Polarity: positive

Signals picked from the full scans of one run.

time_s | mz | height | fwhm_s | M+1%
868 | 182.969 | 3.6e1 | 6 | -
868 | 256.922 | 1.7e1 | 5 | -
868 | 564.558 | 1.5e1 | 4 | -
868 | 592.592 | 1.4e1 | 4 | -
868 | 117.965 | 1.4e1 | 10 | -
868 | 606.600 | 1.3e1 | 3 | -
868 | 102.088 | 7.1e0 | 5 | -
868 | 221.994 | 5.1e0 | 6 | -
869 | 158.972 | 1.3e1 | 4 | -
869 | 483.274 | 1.0e1 | 9 | -
869 | 137.963 | 6.1e0 | 4 | -
869 | 536.526 | 1.4e1 | 4 | -
869 | 101.964 | 7.1e0 | 3 | -
870 | 311.256 | 2.1e1 | 4 | -
870 | 271.105 | 1.0e1 | 4 | -
870 | 102.092 | 9.8e0 | 7 | -
870 | 470.476 | 7.1e0 | 4 | -
870 | 145.961 | 2.5e1 | 3 | -
870 | 140.961 | 8.2e0 | 4 | -
871 | 507.452 | 6.1e0 | 3 | -
871 | 102.508 | 6.1e0 | 3 | -
871 | 178.985 | 6.1e0 | 3 | -
871 | 496.504 | 8.8e0 | 4 | -
871 | 128.957 | 6.1e0 | 5 | -
872 | 284.917 | 2.3e1 | 10 | -
872 | 338.346 | 1.2e1 | 8 | -
872 | 636.651 | 1.0e1 | 10 | -
872 | 125.970 | 6.8e0 | 5 | -
872 | 141.982 | 4.5e1 | 6 | -
872 | 650.643 | 7.5e0 | 4 | -
873 | 114.017 | 1.3e1 | 9 | -
873 | 182.193 | 8.1e0 | 5 | -
873 | 246.881 | 7.7e0 | 4 | -
873 | 101.967 | 7.7e0 | 4 | -
873 | 674.654 | 6.7e0 | 6 | -
874 | 539.193 | 2.4e1 | 5 | -
874 | 270.099 | 2.1e1 | 5 | -
874 | 113.967 | 1.8e1 | 11 | -
874 | 576.564 | 1.2e1 | 6 | -
875 | 100.011 | 2.1e1 | 4 | -
